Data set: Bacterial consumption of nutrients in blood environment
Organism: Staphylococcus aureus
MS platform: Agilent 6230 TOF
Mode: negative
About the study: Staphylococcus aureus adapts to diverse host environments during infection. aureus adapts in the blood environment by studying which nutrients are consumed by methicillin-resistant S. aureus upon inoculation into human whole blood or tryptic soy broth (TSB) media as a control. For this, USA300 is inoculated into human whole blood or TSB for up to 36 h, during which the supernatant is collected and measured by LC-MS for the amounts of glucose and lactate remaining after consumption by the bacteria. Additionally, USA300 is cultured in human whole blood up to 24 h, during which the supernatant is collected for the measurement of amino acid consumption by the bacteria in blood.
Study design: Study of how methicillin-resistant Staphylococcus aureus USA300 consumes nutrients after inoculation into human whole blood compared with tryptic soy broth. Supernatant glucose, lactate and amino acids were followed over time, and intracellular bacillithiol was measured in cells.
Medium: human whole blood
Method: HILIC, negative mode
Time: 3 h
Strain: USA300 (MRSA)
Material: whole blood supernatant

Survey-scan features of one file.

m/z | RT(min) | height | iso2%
252.933 | 21.66 | 6.5e3 | -
209.955 | 21.67 | 1.8e4 | -
508.857 | 21.67 | 6.1e3 | -
196.951 | 21.69 | 1.2e4 | -
550.854 | 21.69 | 7.4e3 | -
454.852 | 21.69 | 6.8e3 | -
500.853 | 21.69 | 6.8e3 | -
374.909 | 21.69 | 6.3e3 | -
198.966 | 21.71 | 9.2e3 | -
444.884 | 21.71 | 7.1e3 | -
338.902 | 21.71 | 6.6e3 | -
294.920 | 21.72 | 7.3e3 | -
211.956 | 21.77 | 8.8e3 | -
436.878 | 21.77 | 8.0e3 | -
374.905 | 21.77 | 7.3e3 | -
262.932 | 21.81 | 9.6e3 | -
294.894 | 21.81 | 7.8e3 | -
474.877 | 21.81 | 6.1e3 | -
432.869 | 21.82 | 8.0e3 | -
290.938 | 21.84 | 1.0e4 | -
398.903 | 21.84 | 7.9e3 | -
470.865 | 21.84 | 6.4e3 | -
206.957 | 21.86 | 8.8e3 | -
236.949 | 21.86 | 6.9e3 | -
436.872 | 21.86 | 6.1e3 | -
351.930 | 21.87 | 6.8e3 | -
289.942 | 21.89 | 9.9e3 | -
1038.007 | 21.89 | 9.1e3 | -
306.924 | 21.89 | 8.2e3 | -
221.956 | 21.89 | 6.3e3 | -
209.970 | 21.91 | 1.9e4 | -
362.888 | 21.91 | 1.6e4 | -
490.873 | 21.91 | 7.4e3 | -
550.861 | 21.92 | 8.6e3 | -
446.881 | 21.92 | 6.6e3 | -
1035.824 | 21.94 | 7.9e3 | -
212.958 | 21.96 | 1.3e4 | -
354.920 | 21.96 | 7.5e3 | -
432.865 | 21.96 | 6.9e3 | -
342.993 | 21.96 | 6.7e3 | -
236.944 | 21.96 | 6.2e3 | -
90.135 | 21.97 | 1.6e4 | -
489.886 | 21.97 | 6.8e3 | -
1021.612 | 21.99 | 1.2e4 | -
306.925 | 22.01 | 9.4e3 | -
544.835 | 22.02 | 6.8e3 | -
456.870 | 22.02 | 6.8e3 | -
505.877 | 22.02 | 6.8e3 | -
396.909 | 22.02 | 6.3e3 | -
258.921 | 22.04 | 7.5e3 | -
284.950 | 22.04 | 6.9e3 | -
362.881 | 22.06 | 1.5e4 | -
524.830 | 22.07 | 7.3e3 | -
474.869 | 22.07 | 6.2e3 | -
250.964 | 22.11 | 1.1e4 | -
196.949 | 22.11 | 9.9e3 | -
500.855 | 22.11 | 6.5e3 | -
212.958 | 22.12 | 1.3e4 | -
354.924 | 22.12 | 8.5e3 | -
486.863 | 22.12 | 7.2e3 | -
155.005 | 22.14 | 3.3e4 | -
352.916 | 22.16 | 8.0e3 | -
258.925 | 22.16 | 6.5e3 | -
205.963 | 22.17 | 7.5e3 | -
454.858 | 22.17 | 6.7e3 | -
474.878 | 22.17 | 6.2e3 | -
550.854 | 22.19 | 7.9e3 | -
338.900 | 22.19 | 7.2e3 | -
482.859 | 22.19 | 7.1e3 | -
236.949 | 22.19 | 6.7e3 | -
466.873 | 22.21 | 8.3e3 | -
312.909 | 22.21 | 8.0e3 | -
476.856 | 22.21 | 6.6e3 | -
111.861 | 22.22 | 1.3e4 | -
362.933 | 22.22 | 8.8e3 | -
482.867 | 22.22 | 6.9e3 | -
90.133 | 22.24 | 1.5e4 | -
116.952 | 22.24 | 7.4e3 | -
282.939 | 22.26 | 1.2e4 | -
262.929 | 22.26 | 1.0e4 | -
444.889 | 22.26 | 8.1e3 | -
294.947 | 22.29 | 8.4e3 | -
290.938 | 22.31 | 1.2e4 | -
258.919 | 22.32 | 7.9e3 | -
436.880 | 22.32 | 6.3e3 | -
196.951 | 22.34 | 9.6e3 | -
446.881 | 22.34 | 6.4e3 | -
195.935 | 22.34 | 6.4e3 | -
522.831 | 22.36 | 9.5e3 | -
175.967 | 22.37 | 6.4e3 | -
362.888 | 22.39 | 1.4e4 | -
294.893 | 22.39 | 8.2e3 | -
360.888 | 22.39 | 6.6e3 | -
474.871 | 22.39 | 6.3e3 | -
252.937 | 22.39 | 6.3e3 | -
190.936 | 22.41 | 6.3e3 | -
1021.634 | 22.42 | 1.3e4 | -
308.922 | 22.46 | 9.4e3 | -
354.921 | 22.46 | 8.2e3 | -
206.958 | 22.46 | 7.2e3 | -
